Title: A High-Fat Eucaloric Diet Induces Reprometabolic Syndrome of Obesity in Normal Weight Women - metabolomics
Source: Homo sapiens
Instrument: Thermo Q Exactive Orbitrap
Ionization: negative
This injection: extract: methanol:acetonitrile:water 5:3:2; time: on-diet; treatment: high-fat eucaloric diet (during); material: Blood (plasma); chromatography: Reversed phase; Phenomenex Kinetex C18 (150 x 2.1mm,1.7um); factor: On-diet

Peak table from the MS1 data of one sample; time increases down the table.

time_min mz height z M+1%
2.61 131.060 1.9e5 - -
2.61 219.088 1.8e5 - -
2.61 192.077 1.7e5 - -
2.61 137.071 1.5e5 - -
2.61 190.061 1.5e5 - -
2.61 207.088 1.2e5 - -
2.61 671.351 1.2e5 - -
2.61 154.040 1.0e5 - -
2.61 212.057 9.9e4 - -
2.61 139.061 9.8e4 - -
2.61 284.127 9.4e4 - -
2.61 168.077 9.3e4 - -
2.61 332.138 8.4e4 - -
2.61 211.082 6.9e4 - -
2.61 244.120 6.6e4 - -
2.63 633.529 2.7e5 - -
2.63 421.299 7.5e4 - -
2.64 295.189 3.6e5 - -
2.64 273.207 3.5e5 - -
2.64 635.475 4.0e5 1 38
2.64 323.190 1.7e5 - -
2.64 309.205 1.7e5 - -
2.64 244.084 1.3e5 - -
2.64 221.104 1.1e5 - -
2.64 235.074 1.0e5 - -
2.64 126.066 8.8e4 - -
2.65 389.331 1.4e5 - -
2.65 657.336 9.9e4 - -
2.65 594.376 9.4e4 - -
2.65 779.570 9.1e4 - -
2.65 617.483 6.2e4 - -
2.65 297.244 2.8e5 - -
2.65 116.924 1.3e5 - -
2.65 77.013 9.9e4 - -
2.65 144.922 8.3e4 - -
2.65 112.039 7.0e4 - -
2.66 106.036 4.0e5 - -
2.66 136.890 3.1e5 - -
2.66 311.296 2.3e5 - -
2.66 92.032 1.8e5 - -
2.66 135.894 1.1e5 - -
2.66 375.319 1.0e5 - -
2.66 389.344 7.2e4 - -
2.66 321.205 4.0e5 1 29
2.66 349.205 2.9e5 - -
2.66 335.221 2.2e5 - -
2.66 551.363 8.9e4 - -
2.66 362.286 5.6e4 - -
2.67 239.060 2.0e5 - -
2.67 313.079 8.5e4 - -
2.67 717.528 6.8e4 - -
2.68 439.343 8.4e4 - -
2.68 392.320 7.8e4 - -
2.69 317.127 1.1e5 - -
2.69 319.143 1.1e5 - -
2.69 743.544 1.1e5 - -
2.69 185.070 1.1e5 - -
2.70 421.333 9.2e4 - -
2.70 67.726 1.7e5 - -
2.70 612.332 1.2e5 - -
2.71 753.626 3.3e5 1 44
2.71 315.210 2.8e5 - -
2.71 280.220 2.7e5 - -
2.71 392.283 2.1e5 - -
2.71 364.211 1.8e5 - -
2.71 536.381 1.8e5 - -
2.71 509.362 1.6e5 - -
2.71 339.254 1.6e5 - -
2.71 831.604 1.5e5 - -
2.71 67.838 1.5e5 - -
2.71 429.213 1.4e5 - -
2.71 398.282 1.3e5 - -
2.71 615.361 7.7e4 - -
2.71 115.014 3.9e5 - -
2.71 140.045 3.3e5 - -
2.71 154.061 2.2e5 - -
2.71 337.192 1.9e5 - -
2.71 236.094 1.8e5 - -
2.71 203.057 1.7e5 - -
2.71 154.040 1.4e5 - -
2.71 214.084 1.3e5 - -
2.71 295.228 1.2e5 - -
2.71 108.046 1.2e5 - -
2.71 123.038 1.2e5 - -
2.71 108.032 1.1e5 - -
2.71 267.100 1.1e5 - -
2.71 332.138 1.0e5 - -
2.71 139.061 1.0e5 - -
2.71 121.003 1.0e5 - -
2.71 231.089 9.7e4 - -
2.71 84.020 8.4e4 - -
2.72 171.102 7.9e4 - -
2.72 268.132 2.0e5 - -
2.72 463.344 1.7e5 - -
2.72 419.151 1.6e5 - -
2.72 213.078 1.6e5 - -
2.72 281.128 1.3e5 - -
2.72 235.074 1.2e5 - -
2.72 246.100 1.2e5 - -
2.72 212.069 1.0e5 - -
2.72 129.091 9.6e4 - -
2.72 206.076 7.6e4 - -
2.73 162.030 1.2e5 - -
2.73 259.095 1.2e5 - -
2.73 115.919 9.2e4 - -
2.74 785.671 9.2e4 - -
2.74 112.998 8.3e4 - -
2.74 97.328 7.9e4 - -
2.74 207.105 6.9e4 - -
2.74 93.824 6.0e4 - -
2.74 375.269 1.5e5 - -
2.74 465.359 9.8e4 - -
2.74 617.483 7.5e4 - -
2.74 387.294 7.3e4 - -
2.74 669.299 6.7e4 - -
2.76 816.578 9.8e4 - -
2.76 161.913 1.1e5 - -
2.77 361.279 7.4e4 - -
2.77 214.084 1.3e5 - -
2.77 141.066 9.9e4 - -
2.77 188.082 7.6e4 - -
2.77 256.132 7.5e4 - -
2.78 209.058 9.8e4 - -
2.78 124.058 9.3e4 - -
2.78 332.138 9.0e4 - -
2.78 295.143 7.9e4 - -
2.78 269.249 6.5e4 - -
2.78 285.111 6.2e4 - -
2.78 571.513 3.0e5 - -
2.78 287.223 1.2e5 - -
2.78 890.465 1.1e5 - -
2.78 340.204 8.6e4 - -
2.78 405.304 8.6e4 - -
2.78 215.009 8.5e4 - -
2.78 671.297 7.1e4 - -
2.79 389.289 1.7e5 - -
2.79 168.056 7.4e4 - -
2.79 767.544 7.2e4 - -
2.79 101.034 1.0e5 - -
2.79 205.109 6.5e4 - -
2.80 87.007 9.4e4 - -
2.80 116.923 2.0e5 - -
2.80 160.934 1.4e5 - -
2.80 671.351 1.3e5 - -
2.81 611.330 2.7e5 - -
2.81 389.336 2.0e5 - -
2.81 614.359 1.7e5 - -
2.81 598.371 1.6e5 - -
2.81 597.529 1.6e5 - -
2.81 535.403 1.1e5 - -
2.81 802.561 1.1e5 - -
2.81 521.391 1.0e5 - -
2.81 785.671 1.0e5 - -
2.82 389.331 1.3e5 - -
2.82 594.376 9.7e4 - -
2.82 217.854 9.5e4 - -
2.82 201.906 8.9e4 - -
2.82 112.039 8.6e4 - -
2.82 831.676 7.8e4 - -
2.82 389.343 6.5e4 - -
2.82 135.055 3.4e5 - -
2.82 151.050 2.0e5 - -
2.82 147.055 1.4e5 - -
2.82 253.084 1.4e5 - -
2.82 192.088 1.2e5 - -
2.82 140.985 1.1e5 - -
2.82 123.038 1.0e5 - -
2.82 140.939 1.0e5 - -
2.82 256.846 9.7e4 - -
2.82 205.966 8.9e4 - -
2.82 207.105 8.9e4 - -
2.82 148.087 8.8e4 - -
2.82 168.077 8.3e4 - -
2.82 146.965 8.3e4 - -
2.82 144.019 7.4e4 - -
2.83 216.853 3.4e5 - -
2.83 101.023 8.4e4 - -
2.83 194.905 7.6e4 - -
2.84 256.084 6.4e4 - -
2.85 163.098 9.2e4 - -
2.85 617.483 8.9e4 - -
2.85 615.361 8.2e4 - -
2.85 786.674 6.0e4 - -
2.86 392.309 2.2e5 - -
2.86 296.127 1.1e5 - -
2.86 778.561 1.1e5 - -
2.86 265.096 1.1e5 - -
2.86 255.136 1.0e5 - -
2.86 213.097 9.7e4 - -
2.86 779.569 9.6e4 - -
2.86 290.116 9.2e4 - -
2.86 717.528 8.9e4 - -
2.86 535.407 8.3e4 - -
2.86 320.138 7.3e4 - -
2.86 285.111 5.9e4 - -
2.87 447.348 3.0e5 1 21
2.87 688.582 2.0e5 - -
2.87 551.363 1.3e5 - -
2.87 220.084 8.2e4 - -
2.87 171.102 7.8e4 - -
2.87 175.081 6.7e4 - -
2.87 306.123 5.7e4 - -
2.89 415.322 1.5e5 - -
2.89 724.528 6.0e4 - -
2.89 702.598 1.4e5 - -
2.90 203.068 9.3e4 - -
2.90 141.066 7.5e4 - -
2.91 131.009 1.1e5 - -
2.91 256.096 1.1e5 - -
2.91 186.041 1.1e5 - -
2.91 221.104 9.6e4 - -
2.91 259.095 8.9e4 - -
2.91 116.034 8.6e4 - -
2.91 185.070 7.4e4 - -
2.91 240.108 6.4e4 - -
2.91 66.016 6.0e4 - -
2.91 303.112 7.7e4 - -
2.91 231.089 7.5e4 - -
2.92 182.950 1.1e5 - -
2.93 206.076 7.6e4 - -
2.93 115.919 1.1e5 - -
2.94 116.923 4.0e5 - -
2.94 242.176 3.4e5 - -
2.94 157.122 2.1e5 - -
2.94 87.839 1.6e5 - -
2.94 793.551 1.6e5 - -
2.94 612.386 1.5e5 - -
2.94 669.299 1.2e5 - -
2.94 319.143 1.2e5 - -
2.94 185.066 1.1e5 - -
2.94 148.087 1.0e5 - -
2.94 234.099 8.7e4 - -
2.94 423.348 8.1e4 - -
2.95 729.626 3.6e5 1 56
2.95 587.340 1.4e5 - -
2.95 663.507 1.4e5 - -
2.95 269.249 1.4e5 - -
2.95 246.099 1.3e5 - -
2.95 723.517 1.2e5 - -
2.95 189.041 1.2e5 - -
2.95 65.059 1.1e5 - -
2.95 117.931 9.7e4 - -
2.96 539.432 3.6e5 1 44
2.96 417.341 3.2e5 1 28
2.96 355.159 2.5e5 - -
2.96 131.009 1.8e5 - -
2.96 320.271 1.7e5 - -
2.96 137.054 1.5e5 - -
2.96 141.029 8.6e4 - -
2.96 717.528 8.6e4 - -
2.96 96.008 4.1e5 - -
2.96 137.034 3.0e5 - -
2.96 179.057 2.4e5 - -
2.96 231.100 2.2e5 - -
2.96 127.050 2.1e5 - -
2.96 93.027 1.8e5 - -
2.96 353.282 1.8e5 - -
2.96 84.019 1.6e5 - -
2.96 775.548 1.5e5 - -
2.96 94.028 1.2e5 - -
2.96 374.282 1.2e5 - -
2.96 102.008 9.4e4 - -
2.96 367.297 9.2e4 - -
2.97 98.035 3.9e5 - -
2.97 152.045 2.3e5 - -
2.97 100.039 2.1e5 - -
2.97 118.003 1.8e5 - -
2.97 112.998 1.4e5 - -
2.97 206.068 1.1e5 - -
2.97 224.069 8.5e4 - -
2.97 133.040 3.5e5 - -
2.97 559.471 3.2e5 1 37
2.97 573.453 2.2e5 - -
2.97 766.537 2.1e5 - -
2.97 743.543 1.5e5 - -
2.98 224.094 4.4e5 - -
2.98 251.105 4.3e5 - -
2.98 240.100 4.2e5 - -
2.98 67.029 4.0e5 - -
2.98 700.529 3.5e5 - -
2.98 201.078 3.4e5 - -
2.98 228.089 3.4e5 - -
2.98 722.514 3.0e5 - -
2.98 79.029 3.0e5 - -
2.98 202.109 3.0e5 - -
2.98 148.070 3.0e5 - -
2.98 203.093 2.9e5 - -
2.98 193.072 2.7e5 - -
2.98 229.121 2.6e5 - -
2.98 282.111 2.6e5 - -
2.98 218.104 2.5e5 - -
2.98 222.078 2.4e5 - -
2.98 379.297 2.2e5 - -
2.98 257.115 2.2e5 - -
2.98 199.098 2.1e5 - -
2.98 833.619 2.1e5 1 70
2.98 217.084 2.1e5 - -
2.98 122.054 2.0e5 - -
2.98 232.084 1.9e5 - -
2.98 158.975 1.9e5 - -
2.98 265.121 1.9e5 - -
2.98 751.548 1.8e5 - -
2.98 415.308 1.8e5 - -
2.98 393.313 1.8e5 - -
2.98 270.111 1.7e5 - -
2.98 242.105 1.7e5 - -
2.98 217.120 1.7e5 - -
2.98 178.073 1.7e5 - -
2.98 449.364 1.6e5 - -
2.98 473.364 1.6e5 - -
2.98 203.104 1.5e5 - -
2.98 217.073 1.5e5 - -
2.98 67.950 1.4e5 - -
2.98 265.096 1.3e5 - -
2.98 77.013 1.3e5 - -
2.98 215.093 1.2e5 - -
2.98 280.096 1.2e5 - -
2.98 139.061 1.1e5 - -
2.98 231.088 1.0e5 - -
2.98 154.040 1.0e5 - -
2.98 317.127 9.5e4 - -
2.98 204.089 4.4e5 - -
2.98 67.950 4.3e5 - -
2.98 214.073 4.2e5 - -
2.98 346.286 4.1e5 - -
2.98 229.084 4.0e5 - -
2.98 243.100 3.9e5 - -
2.98 187.081 3.8e5 - -
2.98 755.642 3.7e5 1 68
2.98 191.093 3.7e5 - -
2.98 149.082 3.5e5 - -
2.98 317.226 3.3e5 - -
2.98 125.034 3.0e5 - -
2.98 230.105 2.8e5 - -
2.98 123.066 2.6e5 - -
2.98 280.132 2.5e5 - -
2.98 195.067 2.3e5 - -
2.98 189.089 2.3e5 - -
2.98 120.043 2.1e5 - -
2.98 226.073 2.0e5 - -
2.98 267.112 2.0e5 - -
2.98 179.093 1.9e5 - -
2.98 443.357 1.8e5 - -
2.98 192.088 1.8e5 - -
2.98 147.055 1.7e5 - -
2.98 172.051 1.4e5 - -
2.98 248.080 1.4e5 - -
2.98 245.116 1.4e5 - -
2.98 238.110 1.3e5 - -
2.98 194.049 1.3e5 - -
2.98 262.085 1.2e5 - -
2.98 689.522 1.1e5 - -
2.98 112.039 8.4e4 - -
2.99 134.054 4.2e5 - -
2.99 341.270 2.4e5 - -
2.99 68.062 1.6e5 - -
2.99 319.223 1.4e5 - -
2.99 116.034 8.4e4 - -
2.99 349.236 4.1e5 - -
2.99 151.061 2.5e5 - -
2.99 521.334 1.6e5 - -
2.99 365.281 1.5e5 - -
3.00 363.252 3.6e5 - -
3.00 265.148 3.4e5 - -
3.00 172.070 2.8e5 - -
3.00 203.068 1.5e5 - -
3.00 141.029 1.1e5 - -
3.00 279.233 1.1e5 - -
3.00 185.066 1.0e5 - -
3.00 84.008 3.3e5 - -
3.00 116.931 3.2e5 - -
3.00 591.463 1.5e5 - -
3.01 116.923 3.8e5 - -
3.01 540.436 1.0e5 - -
3.02 750.544 3.9e5 - -
3.02 312.172 2.3e5 - -
3.02 617.483 1.3e5 - -
3.02 389.331 1.1e5 - -
3.02 227.201 9.9e4 - -
3.03 163.025 1.2e5 - -
3.03 160.087 9.6e4 - -
3.04 155.001 3.0e5 - -
3.04 242.116 2.3e5 - -
3.04 140.985 1.1e5 - -
3.04 318.122 8.6e4 - -
3.04 180.033 3.0e5 - -
3.04 326.188 2.4e5 - -
3.04 389.283 1.7e5 - -
3.04 861.550 1.5e5 - -
3.04 612.332 1.5e5 - -
3.04 449.295 1.4e5 - -
3.04 285.083 1.3e5 - -
3.04 116.961 1.2e5 - -
3.04 778.562 1.1e5 - -
3.04 117.931 1.0e5 - -
3.04 217.120 8.3e4 - -
3.04 87.951 7.5e4 - -
3.05 378.293 1.6e5 - -
3.05 147.055 1.2e5 - -
3.05 116.893 1.0e5 - -
